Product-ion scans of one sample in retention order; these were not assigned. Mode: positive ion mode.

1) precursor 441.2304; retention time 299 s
m/z | Height
:-: | :-:
103.0402 | 100
106.0594 | 6
110.8580 | 10
279.1503 | 37
288.0196 | 27
289.9642 | 5
297.1569 | 33
346.0071 | 32
365.1580 | 18
378.0352 | 23
382.7992 | 14

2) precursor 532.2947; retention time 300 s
m/z | Height
:-: | :-:
103.0394 | 17
121.0551 | 3
279.1419 | 5
280.1439 | 6
295.1708 | 3
323.1682 | 7
327.1681 | 6
342.0775 | 4
358.2056 | 12
367.1824 | 4
383.2251 | 4
384.2235 | 3
385.2017 | 7
411.2248 | 3
429.2339 | 6
441.2342 | 11
442.2291 | 3
487.2261 | 10
488.2351 | 4
511.1891 | 3
529.2367 | 3
532.2933 | 100

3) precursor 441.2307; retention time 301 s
m/z | Height
:-: | :-:
103.0337 | 100
103.1286 | 3
146.0894 | 23
285.1731 | 25
294.1204 | 22
301.9991 | 22
309.9129 | 11
335.1328 | 13
336.1314 | 6
336.2605 | 5
337.9204 | 14
344.0337 | 11
345.9987 | 18
346.8629 | 7
354.9144 | 19
356.9416 | 17
367.0800 | 27
372.1439 | 13
406.0615 | 15
408.1929 | 25
415.1754 | 17

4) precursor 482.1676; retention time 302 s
m/z | Height
:-: | :-:
102.0281 | 2
106.0624 | 39
107.0683 | 3
114.0377 | 7
128.0489 | 5
147.0881 | 4
262.0821 | 2
279.1148 | 4
289.0925 | 3
307.1097 | 14
308.1174 | 5
309.1179 | 2
324.1338 | 100
325.1407 | 10
326.1328 | 4
350.1107 | 15
438.1820 | 4
482.1740 | 6

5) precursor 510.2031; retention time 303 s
m/z | Height
:-: | :-:
99.0892 | 21
100.0774 | 6
106.0625 | 54
114.0369 | 3
115.0833 | 9
117.0998 | 6
128.0527 | 9
276.1306 | 7
279.1131 | 7
281.1424 | 3
306.1128 | 4
307.1062 | 21
324.1352 | 100
325.1449 | 15
326.1282 | 11
332.1021 | 4
350.1120 | 17
351.1126 | 3
393.2174 | 4
438.2201 | 7
451.2018 | 6
466.2288 | 4

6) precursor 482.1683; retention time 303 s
m/z | Height
:-: | :-:
94.0592 | 3
106.0646 | 38
107.0664 | 2
114.0492 | 3
128.0547 | 7
134.0543 | 2
160.0458 | 3
261.0504 | 2
292.0987 | 2
306.1275 | 5
307.1096 | 26
308.1118 | 5
319.0572 | 3
324.1342 | 100
325.1353 | 9
326.1283 | 7
350.1117 | 24
351.1108 | 7
354.9701 | 2
410.1812 | 3
438.1736 | 4
482.1683 | 11

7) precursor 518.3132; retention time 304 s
m/z | Height
:-: | :-:
103.0360 | 5
109.0468 | 2
131.0681 | 2
133.0826 | 15
283.1707 | 5
296.0432 | 2
299.1324 | 3
309.1805 | 8
324.0705 | 6
326.0802 | 2
327.0752 | 6
327.2073 | 6
344.1393 | 22
345.1069 | 4
353.2165 | 6
371.2126 | 5
415.2472 | 7
429.2397 | 2
459.2804 | 10
473.2433 | 7
503.3045 | 100
504.3029 | 23

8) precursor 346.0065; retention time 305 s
m/z | Height
:-: | :-:
97.0704 | 18
98.0671 | 8
99.0217 | 9
101.9534 | 8
105.0616 | 13
109.0405 | 11
112.1004 | 42
113.9495 | 10
121.0503 | 9
130.9529 | 10
132.0786 | 12
134.9942 | 9
136.0153 | 8
142.9487 | 12
146.0514 | 9
255.0105 | 7
256.0304 | 8
258.0304 | 56
259.0338 | 9
302.0182 | 100
303.0229 | 16
344.2080 | 74

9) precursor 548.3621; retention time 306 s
m/z | Height
:-: | :-:
123.0533 | 2
133.0857 | 6
265.1730 | 2
285.1772 | 2
309.1829 | 4
311.2022 | 2
313.0553 | 2
317.1866 | 3
327.1945 | 5
354.0462 | 2
371.2198 | 4
403.8944 | 2
406.8955 | 2
415.2563 | 4
442.2189 | 4
459.2703 | 12
491.1077 | 2
497.7838 | 2
503.3045 | 72
504.3011 | 13
505.3337 | 3
548.3629 | 100

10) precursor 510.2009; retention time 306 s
m/z | Height
:-: | :-:
99.0863 | 24
100.0768 | 7
106.0620 | 35
107.0608 | 4
114.0389 | 6
115.0836 | 8
128.0556 | 6
130.0625 | 4
132.0792 | 4
276.1323 | 6
279.1137 | 5
306.1214 | 4
307.1117 | 10
324.1344 | 100
325.1341 | 19
326.1344 | 5
350.1162 | 17
351.1096 | 5
393.2140 | 6
394.1990 | 4
438.2137 | 8
451.2016 | 3

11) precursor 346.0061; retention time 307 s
m/z | Height
:-: | :-:
97.0188 | 8
97.0716 | 43
99.1062 | 24
102.0410 | 13
109.9938 | 16
111.0875 | 32
112.0966 | 65
113.0983 | 16
131.0017 | 14
144.9797 | 12
258.0251 | 37
259.0303 | 12
268.0804 | 13
273.0031 | 10
299.0455 | 16
299.7905 | 14
302.0202 | 100
303.0228 | 33
343.0399 | 18
343.7050 | 9
344.2062 | 49
346.0082 | 10

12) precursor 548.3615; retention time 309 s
m/z | Height
:-: | :-:
111.0666 | 3
133.0793 | 7
309.1902 | 5
327.1813 | 3
327.2815 | 3
347.1035 | 3
368.9059 | 3
371.2401 | 4
391.9674 | 3
397.2281 | 9
415.2257 | 3
451.2040 | 4
459.2756 | 5
467.2254 | 5
471.3087 | 3
490.7169 | 3
503.3009 | 100
504.3066 | 16
505.3088 | 5
516.9322 | 3
520.7170 | 3
548.3652 | 97

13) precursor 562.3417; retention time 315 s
m/z | Height
:-: | :-:
103.0354 | 18
104.0691 | 2
133.0839 | 2
262.9607 | 2
279.0222 | 2
279.1462 | 5
295.1664 | 5
303.0764 | 2
307.1761 | 2
308.0504 | 2
367.9817 | 2
411.2036 | 3
418.0874 | 2
429.2353 | 2
446.1096 | 3
471.2703 | 3
499.2663 | 3
504.2666 | 2
517.2800 | 42
518.2864 | 18
519.2902 | 4
562.3406 | 100

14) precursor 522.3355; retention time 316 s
m/z | Height
:-: | :-:
89.0545 | 4
109.0512 | 4
133.0844 | 17
177.1112 | 2
283.1725 | 6
309.1874 | 10
327.1933 | 4
345.0832 | 6
346.0959 | 4
347.0795 | 10
353.2218 | 5
371.2234 | 5
397.2450 | 4
415.2580 | 3
416.2524 | 3
459.2784 | 7
460.2810 | 3
503.3033 | 100
504.3098 | 28
505.3127 | 7
520.1326 | 4
520.3266 | 10

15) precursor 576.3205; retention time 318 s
m/z | Height
:-: | :-:
103.0361 | 20
112.0867 | 2
235.1262 | 2
261.0628 | 2
277.9361 | 2
279.1357 | 2
297.1486 | 3
303.0348 | 2
323.1683 | 5
340.0950 | 2
368.1145 | 2
411.2152 | 6
455.2499 | 2
456.2251 | 2
469.0775 | 2
485.2695 | 7
486.2704 | 2
517.3080 | 3
531.2589 | 21
532.2631 | 5
540.0372 | 2
576.3208 | 100

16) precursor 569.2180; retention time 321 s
m/z | Height
:-: | :-:
102.0348 | 1
279.0470 | 1
284.1008 | 1
304.7526 | 1
307.0271 | 1
336.0225 | 1
336.2921 | 1
389.8668 | 1
406.0880 | 1
422.3098 | 1
425.1597 | 1
426.4629 | 1
444.8856 | 1
445.1822 | 1
469.1725 | 1
469.9777 | 1
474.2550 | 1
505.9560 | 1
512.8763 | 1
550.2860 | 1
560.1574 | 1
569.2188 | 100

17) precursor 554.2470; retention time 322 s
m/z | Height
:-: | :-:
97.0102 | 3
112.0183 | 5
124.9997 | 7
126.0061 | 5
140.0125 | 3
277.0224 | 6
277.1054 | 3
293.0442 | 6
324.0566 | 24
368.0568 | 4
393.2137 | 3
396.0398 | 8
397.0356 | 3
398.0336 | 4
437.2356 | 33
438.2414 | 6
461.9476 | 3
482.1711 | 3
495.2470 | 14
496.2395 | 3
551.2838 | 3
554.2479 | 100

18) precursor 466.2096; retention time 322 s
m/z | Height
:-: | :-:
92.0397 | 56
105.0681 | 78
114.0983 | 65
170.9049 | 33
258.0032 | 80
261.9928 | 69
280.1696 | 63
303.0457 | 56
306.8291 | 100
317.6868 | 63
323.9413 | 70
324.0297 | 54
324.1289 | 76
334.1099 | 30
349.0051 | 85
350.1277 | 19
350.7415 | 35
379.1003 | 35
401.0353 | 59
404.3435 | 39
418.1049 | 61
446.0494 | 41

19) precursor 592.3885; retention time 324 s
m/z | Height
:-: | :-:
89.0558 | 4
97.0648 | 3
103.0375 | 5
266.1599 | 3
283.2170 | 3
283.8773 | 3
294.1052 | 4
329.9054 | 3
346.0164 | 8
366.9998 | 3
418.0853 | 3
459.2728 | 5
495.2596 | 4
502.9655 | 3
503.3023 | 4
529.3076 | 4
531.3080 | 4
531.9539 | 3
547.3259 | 26
548.3391 | 16
576.1554 | 3
592.3833 | 100

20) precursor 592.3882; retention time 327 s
m/z | Height
:-: | :-:
133.0862 | 3
272.9763 | 2
287.9129 | 3
288.7440 | 3
309.1761 | 4
318.0930 | 2
353.2027 | 5
378.0201 | 3
397.2403 | 4
398.2376 | 3
415.2492 | 3
416.2479 | 2
494.1385 | 3
501.1353 | 3
503.3011 | 7
504.9812 | 2
511.1935 | 3
547.3278 | 69
548.3206 | 15
548.4976 | 3
549.3456 | 6
592.3926 | 100

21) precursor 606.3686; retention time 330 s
m/z | Height
:-: | :-:
99.0869 | 1
103.0353 | 10
109.0222 | 2
133.0755 | 2
265.1506 | 1
279.1425 | 4
295.1676 | 2
324.2476 | 1
346.0153 | 2
361.9204 | 2
397.2488 | 2
411.2122 | 2
412.2390 | 2
473.2536 | 2
503.3405 | 2
515.3038 | 1
543.2916 | 5
547.3429 | 3
561.3105 | 46
562.3160 | 7
603.2873 | 1
606.3677 | 100

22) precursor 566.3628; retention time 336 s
m/z | Height
:-: | :-:
104.0549 | 4
133.0855 | 11
213.8911 | 3
309.1988 | 6
345.9861 | 4
348.0177 | 3
353.2082 | 6
381.9852 | 4
391.8589 | 3
415.2676 | 4
432.1139 | 3
441.3552 | 3
459.2717 | 3
503.3070 | 7
504.3095 | 4
509.1461 | 3
547.3312 | 100
548.3326 | 37
548.9044 | 3
549.3422 | 17
550.0461 | 3
564.3514 | 35

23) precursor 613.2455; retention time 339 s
m/z | Height
:-: | :-:
173.0727 | 1
227.9291 | 1
288.0979 | 1
288.9657 | 1
303.1555 | 1
318.0420 | 1
324.0265 | 1
364.1111 | 2
382.0090 | 1
390.1952 | 2
404.3470 | 2
407.0741 | 2
435.8916 | 1
448.8292 | 1
450.9130 | 2
451.2191 | 1
518.3228 | 1
519.2791 | 1
593.3547 | 5
610.3865 | 2
611.3953 | 2
613.2467 | 100

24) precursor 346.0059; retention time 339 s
m/z | Height
:-: | :-:
99.0896 | 6
105.0619 | 7
107.0485 | 27
108.0533 | 12
112.0945 | 15
121.0585 | 7
128.0592 | 12
131.0435 | 7
135.0367 | 9
151.0747 | 15
158.0694 | 6
258.0418 | 6
265.1265 | 6
281.1117 | 23
287.1403 | 10
295.1518 | 6
296.1346 | 22
297.1356 | 11
302.0207 | 20
327.1573 | 100
328.1592 | 53
344.1831 | 70

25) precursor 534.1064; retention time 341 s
m/z | Height
:-: | :-:
271.0360 | 4
273.0517 | 13
290.0488 | 9
291.0472 | 7
292.0533 | 9
294.0567 | 4
297.0603 | 9
310.0544 | 12
311.0588 | 19
312.0601 | 9
313.0493 | 13
328.0605 | 9
340.0613 | 42
341.0585 | 10
342.0615 | 18
343.0588 | 7
358.0748 | 22
359.0755 | 7
360.0775 | 11
361.0841 | 4
517.2879 | 5
534.1037 | 100

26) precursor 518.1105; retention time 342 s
m/z | Height
:-: | :-:
109.0431 | 25
127.0472 | 3
260.0285 | 2
277.0410 | 2
289.0790 | 2
296.0565 | 1
297.0565 | 23
298.0640 | 6
299.0648 | 7
300.0547 | 3
301.0656 | 1
309.0591 | 2
315.0701 | 2
324.0701 | 3
325.0501 | 16
326.0637 | 2
327.0595 | 9
342.0787 | 41
343.0820 | 7
344.0784 | 10
345.0763 | 36
518.1114 | 100

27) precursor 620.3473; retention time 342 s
m/z | Height
:-: | :-:
133.0755 | 8
295.1790 | 10
298.1158 | 10
301.0665 | 8
301.9931 | 8
314.8075 | 9
321.9850 | 8
324.1835 | 8
339.2004 | 9
346.0161 | 16
347.0712 | 9
367.1768 | 9
381.0748 | 9
443.0690 | 8
520.1406 | 9
562.2546 | 8
575.0695 | 9
591.5130 | 12
605.3331 | 44
606.3382 | 7
617.2083 | 10
620.3523 | 100

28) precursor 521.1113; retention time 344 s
m/z | Height
:-: | :-:
109.0434 | 42
110.0450 | 4
123.0210 | 4
286.0389 | 1
297.0560 | 2
298.0635 | 1
299.0580 | 2
309.0586 | 2
315.0670 | 3
317.0675 | 2
327.0621 | 7
328.0703 | 1
342.0765 | 2
343.0817 | 1
344.0774 | 2
345.0783 | 39
346.0815 | 7
347.0762 | 10
348.0765 | 1
518.1079 | 4
519.1127 | 4
521.1100 | 100

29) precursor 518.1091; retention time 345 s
m/z | Height
:-: | :-:
109.0440 | 67
123.0236 | 7
127.0458 | 2
286.0419 | 3
297.0579 | 13
298.0659 | 4
299.0562 | 8
309.0585 | 4
315.0641 | 9
324.0684 | 4
325.0496 | 14
326.0637 | 3
327.0648 | 16
342.0753 | 32
343.0811 | 4
344.0722 | 7
345.0785 | 100
518.1069 | 84

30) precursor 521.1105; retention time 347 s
m/z | Height
:-: | :-:
109.0431 | 40
110.0462 | 4
123.0224 | 4
269.0360 | 1
274.0445 | 1
286.0324 | 1
297.0592 | 2
299.0621 | 1
309.0546 | 1
315.0687 | 4
317.0663 | 1
327.0690 | 5
328.0750 | 1
342.0763 | 1
344.0798 | 2
345.0777 | 36
346.0824 | 7
347.0753 | 11
348.0752 | 1
518.1119 | 2
519.1096 | 4
521.1102 | 100

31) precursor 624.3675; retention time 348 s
m/z | Height
:-: | :-:
103.0365 | 59
133.0838 | 14
279.1434 | 6
283.1738 | 3
295.1754 | 3
309.1915 | 5
323.1665 | 8
324.1728 | 3
353.2202 | 3
367.1956 | 5
411.2215 | 3
455.2394 | 3
559.3246 | 4
560.3340 | 3
561.3084 | 5
569.3145 | 4
587.3210 | 3
605.3353 | 100
606.3386 | 40
607.3425 | 12
622.3640 | 90
624.3633 | 10

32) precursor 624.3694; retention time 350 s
m/z | Height
:-: | :-:
103.0362 | 63
133.0835 | 8
279.1399 | 4
309.1897 | 7
323.1715 | 7
338.1476 | 2
339.1943 | 3
353.2108 | 5
367.1881 | 6
397.2376 | 3
411.2231 | 4
473.2679 | 3
503.3106 | 3
559.3259 | 5
561.3074 | 5
569.3167 | 4
587.3263 | 4
605.3372 | 100
606.3392 | 37
607.3376 | 12
622.3641 | 97
624.3762 | 9

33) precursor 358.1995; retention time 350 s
m/z | Height
:-: | :-:
107.0492 | 8
108.0629 | 2
129.0644 | 2
131.0433 | 3
145.0703 | 2
151.0719 | 3
206.1190 | 3
253.1267 | 2
267.1242 | 2
269.1167 | 3
281.1145 | 3
296.1335 | 3
300.1027 | 3
312.1220 | 2
315.1524 | 8
316.1624 | 2
327.1529 | 26
328.1575 | 5
329.1582 | 5
340.1089 | 2
356.1785 | 4
358.1983 | 100

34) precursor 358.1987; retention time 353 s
m/z | Height
:-: | :-:
107.0710 | 5
108.0500 | 4
115.0561 | 2
121.0600 | 2
128.0604 | 3
135.0348 | 2
143.0780 | 2
151.0686 | 3
174.0794 | 3
190.0849 | 2
191.0816 | 3
252.1108 | 2
281.1217 | 4
296.1375 | 6
297.1142 | 5
315.1609 | 2
327.1554 | 20
328.1589 | 4
331.1756 | 2
341.1344 | 2
356.1808 | 3
358.1980 | 100

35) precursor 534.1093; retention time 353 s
m/z | Height
:-: | :-:
103.0348 | 8
275.0923 | 6
288.0901 | 21
293.0468 | 8
307.0493 | 7
309.0557 | 8
310.0535 | 14
311.0565 | 10
312.0818 | 7
315.0631 | 8
322.0604 | 12
323.0553 | 7
338.0724 | 8
340.0676 | 55
341.0652 | 21
342.0713 | 18
343.0590 | 16
358.0737 | 81
359.0755 | 11
360.0703 | 22
517.2811 | 11
534.1017 | 100

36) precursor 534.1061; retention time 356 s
m/z | Height
:-: | :-:
103.0415 | 9
288.0855 | 29
296.0467 | 15
297.0492 | 23
309.0637 | 23
310.0735 | 12
312.0620 | 19
315.0592 | 19
322.0634 | 14
338.0665 | 11
340.0618 | 49
341.0558 | 8
342.0727 | 12
343.0648 | 62
344.0615 | 12
358.0705 | 85
359.0705 | 13
359.1575 | 14
360.0712 | 37
361.0704 | 13
517.2786 | 17
534.1039 | 100

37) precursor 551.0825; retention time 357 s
m/z | Height
:-: | :-:
103.0341 | 8
109.0444 | 36
110.0462 | 6
122.9938 | 3
277.0728 | 4
278.0793 | 9
285.0354 | 4
286.0488 | 4
296.0663 | 4
313.0520 | 98
314.0570 | 19
315.0501 | 24
316.0410 | 5
337.1429 | 4
357.0428 | 24
368.1915 | 5
374.0606 | 6
375.0510 | 100
376.0639 | 16
377.0522 | 22
378.0397 | 4
551.0846 | 73

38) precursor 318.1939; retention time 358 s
m/z | Height
:-: | :-:
116.0448 | 38
133.0826 | 100
134.0859 | 35
271.0181 | 44
273.0439 | 62
275.9002 | 19

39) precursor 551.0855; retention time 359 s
m/z | Height
:-: | :-:
104.0520 | 3
109.0432 | 43
115.0356 | 4
125.0032 | 4
265.0410 | 4
278.0797 | 11
279.0982 | 3
287.0444 | 4
312.0285 | 5
313.0473 | 90
314.0466 | 16
315.0497 | 27
324.0448 | 5
357.0387 | 9
359.0413 | 4
375.0487 | 100
376.0547 | 19
377.0513 | 23
396.0426 | 3
397.9540 | 3
485.2701 | 4
551.0841 | 57

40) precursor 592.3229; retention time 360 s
m/z | Height
:-: | :-:
103.0357 | 100
133.0850 | 24
295.1524 | 19
310.0542 | 19
323.2337 | 22
332.0848 | 21
346.0162 | 33
385.7968 | 21
414.9720 | 27
415.1429 | 19
439.9976 | 24
446.2323 | 22
455.2372 | 25
458.8972 | 19
475.9133 | 21
496.9515 | 20
517.2795 | 24
524.0201 | 22
529.2860 | 54
530.2849 | 44
575.2910 | 45
576.2910 | 54

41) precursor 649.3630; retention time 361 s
m/z | Height
:-: | :-:
103.0354 | 13
133.0859 | 7
177.1064 | 2
309.1848 | 7
327.2050 | 3
353.2192 | 8
367.1920 | 3
397.2424 | 8
441.2761 | 4
459.2972 | 2
485.2789 | 3
503.3043 | 2
529.3122 | 2
547.3397 | 4
591.3600 | 7
592.3469 | 2
605.3311 | 2
635.3831 | 100
636.3824 | 13
637.3784 | 2
649.3683 | 6

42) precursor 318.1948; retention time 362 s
m/z | Height
:-: | :-:
104.0409 | 55
105.0701 | 47
109.0397 | 40
115.0941 | 9
119.0662 | 45
143.0732 | 53
255.9149 | 19
264.8644 | 29
266.2499 | 26
275.9941 | 14
281.8298 | 19
282.1341 | 48
282.8092 | 12
283.1115 | 100
302.1154 | 20
315.2688 | 21

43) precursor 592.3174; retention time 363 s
m/z | Height
:-: | :-:
103.0354 | 100
257.0684 | 24
279.1827 | 26
281.8465 | 20
324.1557 | 18
325.9452 | 21
337.1107 | 19
338.1800 | 25
338.9134 | 23
350.2704 | 17
355.0574 | 17
383.2338 | 18
402.8409 | 20
404.1425 | 16
414.9972 | 20
455.2493 | 17
464.2062 | 22
517.0045 | 21
529.3110 | 17
554.2686 | 22
575.2906 | 70
592.3201 | 27

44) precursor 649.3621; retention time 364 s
m/z | Height
:-: | :-:
90.0600 | 3
103.0362 | 34
133.0907 | 13
274.8913 | 2
279.1396 | 2
309.1929 | 6
323.1603 | 4
353.0333 | 2
353.2141 | 7
367.2034 | 4
371.2256 | 4
372.2289 | 3
374.6877 | 3
397.2383 | 5
411.2184 | 2
459.2828 | 3
537.1292 | 3
547.3314 | 10
591.3754 | 4
635.3840 | 100
636.3778 | 9
649.3539 | 19

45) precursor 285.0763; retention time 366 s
m/z | Height
:-: | :-:
104.0442 | 3
105.0311 | 2
114.0092 | 3
117.0462 | 4
118.0679 | 3
256.0844 | 3
257.0754 | 3
259.0753 | 8
271.8942 | 3
275.8425 | 2
285.0766 | 100

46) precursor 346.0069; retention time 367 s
m/z | Height
:-: | :-:
99.0889 | 18
101.9523 | 11
103.0368 | 17
107.0448 | 34
110.0507 | 11
112.1030 | 26
113.0936 | 12
114.9964 | 12
121.0906 | 10
148.9768 | 24
151.0729 | 11
258.0970 | 12
272.0786 | 13
300.0649 | 15
302.0210 | 100
303.0237 | 17
309.0378 | 14
324.0655 | 11
327.1550 | 41
328.1502 | 15
344.0676 | 31
344.1677 | 17

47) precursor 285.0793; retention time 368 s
m/z | Height
:-: | :-:
91.0525 | 3
97.1174 | 4
104.0448 | 7
105.0368 | 3
107.0924 | 4
116.0558 | 3
116.9827 | 2
120.0564 | 1
127.0177 | 3
154.0573 | 4
241.0523 | 3
255.8623 | 2
256.0656 | 3
268.0709 | 4
269.0588 | 3
285.0771 | 100

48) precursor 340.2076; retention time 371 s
m/z | Height
:-: | :-:
103.0350 | 5
104.0351 | 8
107.0642 | 7
109.0353 | 6
124.0975 | 6
133.0788 | 6
150.0476 | 6
152.0459 | 7
208.8072 | 6
264.0169 | 4
272.0948 | 7
280.1130 | 6
288.2152 | 5
294.1574 | 7
296.1403 | 10
297.1191 | 4
298.1574 | 4
301.1613 | 7
322.0724 | 6
325.0930 | 7
327.1980 | 5
338.1508 | 100

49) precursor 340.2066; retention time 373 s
m/z | Height
:-: | :-:
102.0359 | 16
103.0367 | 24
110.0647 | 7
117.1018 | 12
261.8763 | 9
266.1072 | 7
279.0885 | 11
282.1133 | 5
283.1569 | 17
288.9949 | 5
296.1319 | 20
297.1289 | 30
300.0162 | 8
301.0856 | 9
304.1410 | 11
305.0186 | 11
310.0614 | 7
320.0645 | 13
322.0653 | 18
327.2295 | 7
337.9785 | 7
338.1533 | 100

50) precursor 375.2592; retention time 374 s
m/z | Height
:-: | :-:
97.0693 | 27
98.0906 | 100
99.0949 | 21
115.0698 | 51
116.0921 | 54
121.0951 | 39
123.0472 | 17
129.0598 | 20
270.9827 | 17
281.0827 | 17
296.2428 | 21
296.7097 | 24
298.0454 | 20
302.0175 | 19
306.1895 | 19
313.0499 | 75
314.0515 | 67
315.0481 | 60
317.0341 | 25
327.1985 | 20
328.1753 | 17
357.0475 | 27

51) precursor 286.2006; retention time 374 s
m/z | Height
:-: | :-:
91.0452 | 62
92.0529 | 39
99.0858 | 36
100.0636 | 5
105.0768 | 34
108.0888 | 43
115.0076 | 39
117.9886 | 9
118.0607 | 35
125.0900 | 42
144.0844 | 21
150.0239 | 34
152.0053 | 37
184.0478 | 12
227.1310 | 23
255.8696 | 8
257.0814 | 35
258.0869 | 16
259.0753 | 100
283.6908 | 5

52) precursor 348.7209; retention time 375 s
m/z | Height
:-: | :-:
97.9718 | 18
98.0414 | 40
103.0379 | 100
119.1547 | 16
123.0154 | 16
133.0840 | 73
210.9902 | 46
259.0261 | 53
288.1831 | 6
300.8370 | 30
304.1132 | 51
306.1080 | 38
309.2655 | 34
310.6986 | 21
317.1377 | 53
319.9510 | 50
321.1011 | 40
330.0623 | 39
346.1260 | 62
347.0804 | 74

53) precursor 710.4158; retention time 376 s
m/z | Height
:-: | :-:
103.0341 | 16
104.0385 | 3
133.0809 | 2
279.1451 | 2
309.1816 | 2
323.1586 | 2
325.1809 | 1
327.1945 | 1
367.1873 | 1
368.1954 | 1
371.2051 | 1
397.2337 | 3
411.2175 | 2
455.2443 | 1
490.9328 | 1
591.3584 | 1
649.3628 | 2
675.3904 | 1
693.3909 | 34
694.4036 | 12
695.4131 | 3
710.4116 | 100

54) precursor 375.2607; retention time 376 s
m/z | Height
:-: | :-:
98.0922 | 7
98.9905 | 4
99.0865 | 11
103.0365 | 5
109.0443 | 66
115.0737 | 7
116.0978 | 6
122.0388 | 4
125.0394 | 4
150.0044 | 5
251.1082 | 4
278.9262 | 5
286.0392 | 5
312.8006 | 4
313.0510 | 100
314.0616 | 27
315.0462 | 57
327.1396 | 4
346.9381 | 4
357.0360 | 11
359.0321 | 7
375.2562 | 6

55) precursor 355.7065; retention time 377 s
m/z | Height
:-: | :-:
103.0343 | 100
104.0409 | 50
105.0633 | 30
133.0829 | 38
145.0854 | 28
155.9789 | 5
223.1951 | 19
251.1693 | 36
264.0695 | 20
266.1054 | 38
273.0656 | 19
308.0703 | 10
311.0152 | 26
311.9046 | 8
320.1849 | 27
326.1374 | 38
327.1723 | 43
331.2089 | 30
340.1182 | 25
354.1850 | 29

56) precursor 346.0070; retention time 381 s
m/z | Height
:-: | :-:
100.9508 | 24
103.0317 | 91
107.0496 | 23
109.0358 | 25
109.9851 | 23
111.0862 | 82
115.9731 | 21
126.0802 | 23
133.0735 | 25
164.9883 | 25
243.0269 | 23
258.0291 | 25
297.0668 | 19
298.1207 | 28
299.0346 | 19
300.0466 | 31
302.0104 | 100
303.8806 | 19
312.1382 | 22
317.0723 | 20
321.9804 | 19
328.0421 | 20

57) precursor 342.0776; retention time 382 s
m/z | Height
:-: | :-:
99.0883 | 6
116.9841 | 6
121.0571 | 4
134.9907 | 7
228.0304 | 6
261.0975 | 16
262.0869 | 18
270.0319 | 9
271.1708 | 5
283.1691 | 6
290.0402 | 5
296.0564 | 10
297.0543 | 100
298.0605 | 18
299.0563 | 44
314.0989 | 4
315.0979 | 4
316.0777 | 8
324.0730 | 22
325.0540 | 11
326.0602 | 10
342.0746 | 48

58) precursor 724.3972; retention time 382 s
m/z | Height
:-: | :-:
103.0340 | 26
104.0347 | 2
133.0881 | 1
279.1409 | 2
323.1779 | 2
324.0639 | 1
326.0646 | 2
339.1951 | 2
342.0778 | 2
367.1878 | 5
385.2087 | 1
411.2133 | 2
429.2505 | 1
520.1087 | 2
543.2961 | 2
605.3288 | 2
661.3632 | 4
662.3853 | 1
707.3665 | 20
708.3668 | 8
709.3411 | 1
724.3944 | 100

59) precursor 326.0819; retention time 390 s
m/z | Height
:-: | :-:
94.0599 | 4
109.0391 | 13
110.0749 | 5
123.0546 | 4
130.0395 | 5
142.0641 | 4
258.0923 | 4
263.0919 | 3
270.1681 | 4
273.0747 | 4
280.1326 | 4
283.0322 | 5
284.0508 | 5
285.0492 | 10
286.0346 | 4
289.0745 | 4
297.0595 | 5
298.0580 | 7
299.0824 | 5
309.0607 | 5
311.0726 | 4
326.0832 | 100

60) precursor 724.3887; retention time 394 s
m/z | Height
:-: | :-:
103.0373 | 100
286.0457 | 35
307.9352 | 33
309.1935 | 42
320.8882 | 31
323.0312 | 32
323.1689 | 78
326.0785 | 33
367.1806 | 42
385.1948 | 50
397.1916 | 30
397.9276 | 36
400.1790 | 33
411.2137 | 30
439.2365 | 33
452.3142 | 31
503.1246 | 49
505.1150 | 47
661.3649 | 32
691.0134 | 31
707.3456 | 53
708.3703 | 86

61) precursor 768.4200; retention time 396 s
m/z | Height
:-: | :-:
103.0347 | 23
129.0930 | 4
279.1272 | 8
288.0587 | 4
297.1120 | 4
323.1560 | 8
326.0991 | 5
328.0850 | 5
334.0649 | 4
367.8816 | 4
411.2155 | 6
465.1235 | 3
486.2627 | 3
498.3304 | 4
499.2663 | 6
666.6782 | 3
670.0815 | 4
694.0135 | 3
705.3932 | 5
751.3942 | 25
752.3867 | 14
768.4230 | 100

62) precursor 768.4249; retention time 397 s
m/z | Height
:-: | :-:
103.0371 | 27
138.0450 | 3
314.1895 | 3
324.0727 | 4
325.1854 | 4
326.0789 | 4
328.0728 | 5
362.0918 | 3
367.1869 | 5
397.2117 | 3
424.2287 | 3
427.2481 | 3
429.2487 | 5
452.8265 | 3
460.8316 | 3
545.0394 | 4
640.7889 | 3
689.0493 | 3
735.6208 | 3
751.3922 | 10
752.4061 | 5
768.4149 | 100

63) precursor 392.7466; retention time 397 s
m/z | Height
:-: | :-:
102.9420 | 4
103.0353 | 100
106.0587 | 9
107.0481 | 8
114.0597 | 10
121.0249 | 25
131.0705 | 15
133.0793 | 6
138.0028 | 5
147.0630 | 7
199.2260 | 4
279.1809 | 9
284.7897 | 9
288.0157 | 12
296.2242 | 6
309.0554 | 10
313.0703 | 10
317.3910 | 7
325.9073 | 12
329.0240 | 11
346.0113 | 8
349.3565 | 4

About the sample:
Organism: Homo sapiens
MS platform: micrOTOF-Q II
Study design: Hospitalized patients with moderate or severe COVID-19 were enrolled in a randomized trial of chloroquine plus placebo versus chloroquine plus colchicine. Blood samples were profiled by LC-MS metabolomics to describe the clinical profile and systemic inflammation.
Clinical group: COVID-19 (SARS-CoV-2), hospitalized
Method: reverse phase C18, ESI positive, micrOTOF-Q II
Material: blood
Extract: acetonitrile-methanol (1:1)
Study: Randomized clinical trial for the treatment of moderate to severe cases of the disease caused by the new coronavirus-2019 with chloroquine and placebo versus chloroquine and colchicine
Accession: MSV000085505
